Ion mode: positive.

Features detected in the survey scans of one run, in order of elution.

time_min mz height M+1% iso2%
4.86 1564.319 2.9e1 - -
4.86 783.176 2.0e1 - -
4.86 333.102 1.3e1 - -
4.86 791.227 5.8e0 - -
4.87 797.674 4.3e1 102 -
4.87 648.091 4.1e1 - -
4.87 1595.338 3.2e1 98 -
4.87 813.172 2.5e1 - -
4.87 787.203 1.6e1 - -
4.87 870.124 1.6e1 38 -
4.88 413.080 3.4e1 - -
4.88 1542.459 3.2e1 - -
4.88 769.193 1.5e1 - -
4.88 413.572 1.5e1 - -
4.88 414.554 5.1e0 - -
4.89 946.302 2.2e1 - -
4.89 114.973 9.1e0 - -
4.89 503.200 5.1e0 - -
4.90 625.173 2.3e1 - -
4.90 596.165 1.5e1 - -
4.91 595.184 4.3e1 - -
4.91 117.965 5.2e0 - -
4.91 149.957 5.1e0 - -
4.94 111.985 1.8e1 - -
4.94 142.967 1.1e1 - -
4.95 112.519 5.1e0 - -
4.96 201.011 2.1e1 - -
4.96 355.130 2.6e1 - -
4.97 159.966 8.1e0 - -
4.98 102.093 2.7e1 - -
4.98 111.989 1.6e1 - -
4.98 110.024 1.3e1 - -
4.98 183.196 1.0e1 - -
4.99 624.279 2.0e1 - -
4.99 114.973 1.2e1 - -
5.01 111.023 4.1e1 - -
5.01 594.282 2.3e1 - -
5.01 117.960 6.1e0 - -
5.01 438.100 2.4e1 - -
5.01 209.158 1.5e1 - -
5.01 803.226 8.1e0 - -
5.02 186.962 3.1e1 - -
5.05 128.955 3.8e1 - -
5.05 655.203 2.3e1 - -
5.05 570.319 1.0e1 - -
5.07 100.512 1.3e1 - -
5.07 139.964 1.0e1 - -
5.07 560.187 9.3e0 - -
5.09 110.021 1.5e1 - -
5.11 833.220 9.5e0 - -
5.11 112.974 8.1e0 - -
5.11 145.961 8.1e0 - -
5.12 318.045 2.5e1 - -
5.12 145.928 9.1e0 - -
5.12 595.173 4.1e1 - -
5.12 351.086 1.6e1 - -
5.12 127.038 6.1e0 - -
5.14 787.214 4.5e1 - -
5.14 158.010 1.2e1 - -
5.15 112.018 2.1e1 - -
5.15 201.021 1.7e1 - -
5.15 139.968 1.0e1 - -
5.15 875.264 6.1e0 - -
5.16 185.983 1.3e1 - -
5.16 100.514 1.1e1 - -
5.19 102.096 3.2e1 - -
5.19 159.970 8.5e0 - -
5.20 201.013 2.1e1 - -
5.20 773.252 1.6e1 - -
5.21 130.972 3.9e1 - -
5.21 117.938 5.1e0 - -
5.22 110.024 1.7e1 - -
5.22 289.008 6.1e0 - -
5.23 123.048 1.3e1 - -
5.23 183.976 7.1e0 - -
5.23 142.969 5.1e0 - -
5.24 401.167 1.6e1 - -
5.26 111.023 4.2e1 - -
5.28 593.064 1.8e1 - -
5.28 143.969 1.1e1 - -
5.28 113.022 5.1e0 - -
5.29 1042.175 1.0e1 - -
5.29 1531.333 4.2e1 - -
5.29 989.254 2.3e1 - -
5.29 1017.263 1.6e1 - -
5.29 184.992 9.1e0 - -
5.29 792.145 8.1e0 - -
5.29 651.085 7.1e0 - -
5.29 111.525 5.1e0 - -
5.30 955.266 4.5e1 43 -
5.30 525.128 3.8e1 - -
5.30 590.097 3.0e1 - -
5.30 633.080 2.2e1 - -
5.30 330.076 1.5e1 - -
5.30 100.509 9.0e0 - -
5.30 428.031 8.9e0 - -
5.31 771.231 2.4e1 - -
5.31 509.143 1.9e1 - -
5.31 629.099 8.9e0 - -
5.33 114.973 1.2e1 - -
5.34 142.976 8.1e0 - -
5.34 137.987 6.1e0 - -
5.34 135.128 6.1e0 - -
5.35 195.144 2.7e1 - -
5.37 115.968 1.5e1 - -
5.37 341.150 1.0e1 - -
5.37 159.977 8.1e0 - -
5.39 520.238 3.0e1 - -
5.40 128.955 4.1e1 - -
5.40 185.988 2.1e1 - -
5.40 479.131 9.1e0 - -
5.43 155.006 4.2e1 - -
5.43 111.982 1.4e1 - -
5.44 102.094 2.4e1 - -
5.45 111.989 1.4e1 - -
5.45 169.981 1.1e1 - -
5.45 145.962 1.1e1 - -
5.45 469.026 5.1e0 - -
5.49 186.965 2.5e1 - -
5.50 833.253 3.8e1 - -
5.51 112.962 6.1e0 - -
5.51 745.211 4.6e1 - -
5.51 772.226 1.8e1 - -
5.52 759.215 4.1e1 - -
5.52 671.195 2.6e1 69 -
5.52 746.205 1.9e1 - -
5.52 115.968 1.5e1 - -
5.53 491.128 2.6e1 - -
5.54 100.511 1.3e1 - -
5.54 836.299 1.1e1 - -
5.55 802.240 1.8e1 - -
5.55 110.019 1.3e1 - -
5.55 156.007 9.1e0 - -
5.56 112.016 2.5e1 - -
5.56 142.971 1.1e1 - -
5.56 711.188 1.0e1 - -
5.57 666.220 9.1e0 - -
5.58 130.970 4.5e1 - -
5.58 557.169 1.7e1 - -
5.59 186.962 2.6e1 - -
5.59 143.965 1.0e1 - -
5.59 241.888 5.5e0 - -
5.61 100.515 1.1e1 - -
5.61 114.971 8.1e0 - -
5.62 130.974 4.5e1 - -
5.62 169.985 1.8e1 - -
5.62 128.959 4.3e1 - -
5.62 720.225 2.7e1 - -
5.62 102.036 1.0e1 - -
5.63 117.937 9.1e0 - -
5.64 155.004 4.3e1 - -
5.67 241.892 7.5e0 - -
5.68 186.966 4.1e1 - -
5.68 182.985 2.5e1 - -
5.70 567.187 2.3e1 - -
5.70 671.206 9.7e0 - -
5.71 182.991 2.1e1 - -
5.71 711.195 1.8e1 - -
5.71 143.963 1.3e1 - -
5.72 493.133 2.3e1 - -
5.72 158.007 1.5e1 - -
5.72 114.979 1.1e1 - -
5.72 677.298 5.1e0 - -
5.72 130.970 4.6e1 - -
5.72 207.167 9.1e0 - -
5.72 112.960 6.1e0 - -
5.73 111.988 1.9e1 - -
5.73 115.965 1.1e1 - -
5.74 771.215 4.6e1 - -
5.75 229.147 7.1e0 - -
5.76 155.004 4.0e1 - -
5.78 128.956 4.3e1 - -
5.78 115.971 1.5e1 - -
5.78 100.512 1.3e1 - -
5.78 102.094 2.7e1 - -
5.78 213.152 1.7e1 - -
5.79 847.234 6.1e0 - -
5.80 149.954 1.0e1 - -
5.80 184.994 8.2e0 - -
5.82 145.930 7.5e0 - -
5.83 241.891 7.1e0 - -
5.83 595.171 5.1e0 - -
5.87 110.021 2.0e1 - -
5.87 801.186 7.1e0 - -
5.88 139.967 1.1e1 - -
5.88 114.973 1.0e1 - -
5.88 831.214 1.0e1 - -
5.88 833.246 5.1e0 - -
5.89 182.987 2.5e1 - -
5.89 775.229 1.9e1 - -
5.89 121.039 1.6e1 - -
5.91 112.020 2.8e1 - -
5.91 171.158 1.1e1 - -
5.94 130.973 4.6e1 - -
5.94 341.143 1.7e1 - -
5.94 367.119 1.2e1 - -
5.94 126.958 6.3e0 - -
5.94 159.974 1.1e1 - -
5.94 145.964 7.6e0 - -
5.95 102.095 3.3e1 - -
5.95 182.984 2.4e1 - -
5.95 114.970 7.1e0 - -
5.96 687.208 2.4e1 - -
5.96 688.187 1.0e1 - -
5.98 1461.835 1.6e1 - -
5.98 111.520 8.7e0 - -
5.99 112.963 1.4e1 - -
6.00 185.993 1.7e1 - -
6.02 111.983 1.8e1 - -
6.04 469.128 2.7e1 - -
6.04 158.008 1.7e1 - -
6.05 155.000 4.3e1 - -
6.05 659.211 3.2e1 - -
6.05 353.093 1.6e1 - -
6.06 130.014 6.1e0 - -
6.09 111.987 1.4e1 - -
6.11 689.218 4.0e1 - -
6.11 690.201 1.9e1 - -
6.11 147.972 6.2e0 - -
6.11 629.135 2.3e1 38 -
6.14 143.970 9.5e0 - -
6.15 186.966 3.2e1 - -
6.15 111.983 2.1e1 - -
6.15 113.013 5.2e0 - -
6.16 158.006 1.9e1 - -
6.16 211.139 9.1e0 - -
6.18 169.984 1.6e1 - -
6.18 149.958 1.3e1 - -
6.18 159.971 8.1e0 - -
6.19 115.971 1.6e1 - -
6.21 236.948 7.2e0 - -
6.21 112.525 5.1e0 - -
6.22 823.332 9.1e0 - -
6.23 112.969 1.0e1 - -
6.24 143.959 8.1e0 - -
6.24 817.260 6.1e0 - -
6.25 155.005 3.8e1 - -
6.27 110.022 1.8e1 - -
6.27 139.989 1.8e1 - -
6.28 111.985 1.8e1 - -
6.28 161.144 1.3e1 - -
6.29 431.151 2.1e1 - -
6.29 112.963 1.3e1 - -
6.30 481.326 3.8e1 - -
6.30 184.991 1.0e1 - -
6.31 130.972 4.1e1 - -
6.31 399.208 1.0e1 - -
6.32 179.148 1.9e1 - -
6.32 114.975 9.1e0 - -
6.32 612.180 7.1e0 - -
6.33 145.931 1.0e1 - -
6.34 155.002 3.4e1 - -
6.34 100.511 1.5e1 - -
6.34 257.223 7.1e0 - -
6.35 895.263 7.5e0 - -
6.36 137.984 9.1e0 - -
6.36 111.526 8.1e0 - -
6.38 139.995 1.6e1 - -
6.38 779.237 1.9e1 - -
6.38 548.299 8.1e0 - -
6.38 111.521 7.1e0 - -
6.38 102.510 5.1e0 - -
6.39 177.056 2.0e1 - -
6.39 107.076 6.1e0 - -
6.40 1539.482 8.1e0 - -
6.41 130.971 4.3e1 - -
6.41 100.514 1.6e1 - -
6.44 112.969 1.7e1 - -
6.44 102.019 5.1e0 - -
6.44 195.145 9.1e0 - -
6.45 186.959 2.7e1 - -
6.45 729.206 2.2e1 - -
6.47 111.987 2.7e1 - -
6.48 171.999 1.1e1 - -
6.49 111.525 9.1e0 - -
6.49 169.984 1.5e1 - -
6.49 126.960 5.1e0 - -
6.50 102.095 2.7e1 - -
6.50 145.935 9.1e0 - -
6.51 100.016 6.1e0 - -
6.53 127.963 6.1e0 - -
6.54 155.006 4.1e1 - -
6.54 236.947 6.1e0 - -
6.55 140.999 5.0e0 - -
6.58 186.963 3.7e1 - -
6.58 112.525 5.6e0 - -
6.58 102.012 5.1e0 - -
6.59 112.020 3.6e1 - -
6.59 111.991 2.0e1 - -
6.60 110.021 2.3e1 - -
6.60 115.971 1.8e1 - -
6.60 729.388 9.1e0 - -
6.60 139.988 1.3e1 - -
6.63 158.013 1.2e1 - -
6.63 114.972 1.0e1 - -
6.64 114.978 1.2e1 - -
6.64 172.001 1.1e1 - -
6.64 101.509 5.1e0 - -
6.65 185.988 1.6e1 - -
6.65 149.953 1.0e1 - -
6.66 550.327 6.6e0 - -
6.67 112.967 8.1e0 - -
6.69 201.015 3.9e1 - -
6.69 111.523 1.1e1 - -
6.69 275.897 6.1e0 - -
6.70 128.954 4.6e1 - -
6.70 149.958 8.1e0 - -
6.71 155.007 4.1e1 - -
6.71 158.007 1.2e1 - -
6.71 144.988 6.1e0 - -
6.71 111.988 2.5e1 - -
6.71 126.967 5.1e0 - -
6.72 186.967 3.3e1 - -
6.75 130.014 1.1e1 - -
6.75 112.962 8.7e0 - -
6.76 186.960 2.8e1 - -
6.76 138.977 8.4e0 - -
6.76 112.521 7.1e0 - -
6.77 127.975 5.1e0 - -
6.79 159.964 1.1e1 - -
6.80 114.972 1.2e1 - -
6.80 241.890 1.2e1 - -
6.81 110.021 2.8e1 - -
6.82 182.989 3.8e1 - -
6.83 158.001 1.5e1 - -
6.83 137.990 7.1e0 - -
6.84 102.513 6.1e0 - -
6.86 115.968 1.9e1 - -
6.86 111.518 1.1e1 - -
6.87 142.968 1.2e1 - -
6.87 145.935 1.0e1 - -
6.87 127.970 5.1e0 - -
6.88 112.521 7.1e0 - -
6.88 117.961 7.1e0 - -
6.90 159.969 1.3e1 - -
6.91 185.990 1.6e1 - -
6.91 113.019 7.0e0 - -
6.92 102.097 3.0e1 - -
6.93 111.985 2.5e1 - -
6.94 139.988 2.0e1 - -
6.95 100.512 1.7e1 - -
6.95 158.006 9.1e0 - -
6.97 112.519 5.4e0 - -
6.99 110.518 5.1e0 - -
7.00 631.171 6.1e0 - -
7.00 616.295 5.1e0 - -
7.01 155.003 4.5e1 - -
7.02 102.094 2.4e1 - -
7.02 114.974 9.1e0 - -
7.04 141.001 8.1e0 - -
7.04 131.983 5.1e0 - -
7.04 714.063 9.1e0 - -
7.04 426.056 5.1e0 - -
7.04 601.312 5.1e0 - -
7.05 201.014 3.2e1 - -
7.05 111.525 1.0e1 - -
7.06 182.990 2.9e1 - -
7.06 330.078 1.4e1 - -
7.06 285.176 6.1e0 - -
7.07 275.900 5.1e0 - -
7.08 111.986 2.8e1 - -
7.08 529.178 1.1e1 - -
7.09 112.525 8.1e0 - -
7.09 143.962 1.6e1 - -
7.11 159.973 1.3e1 - -
7.11 140.996 7.0e0 - -
7.13 177.130 2.0e1 - -
7.13 257.199 2.0e1 - -
7.13 361.289 1.3e1 - -
7.14 267.072 1.7e1 - -
7.18 114.974 1.0e1 - -
7.19 107.076 7.1e0 - -
7.19 145.930 6.4e0 - -
7.20 159.974 1.4e1 - -
7.20 156.976 1.1e1 - -
7.21 155.002 3.2e1 - -
7.23 102.096 2.7e1 - -
7.24 110.023 2.5e1 - -
7.24 202.013 6.1e0 - -
7.26 142.969 1.6e1 - -
7.26 186.963 3.4e1 - -
7.27 528.180 2.6e1 - -
7.27 139.966 9.1e0 - -
7.27 262.870 5.1e0 - -
7.28 139.995 1.3e1 - -
7.28 112.962 1.0e1 - -
7.28 153.019 8.1e0 - -
7.29 166.000 6.1e0 - -
7.31 184.993 1.2e1 - -
7.31 110.021 2.6e1 - -
7.31 115.970 1.8e1 - -
7.31 303.902 7.1e0 - -
7.32 158.011 1.1e1 - -
7.32 102.015 8.1e0 - -
7.33 130.972 4.4e1 - -
7.33 100.512 1.8e1 - -
7.34 236.947 7.1e0 - -
7.36 100.012 7.1e0 - -
7.37 126.964 6.1e0 - -
7.37 396.235 2.4e1 - -
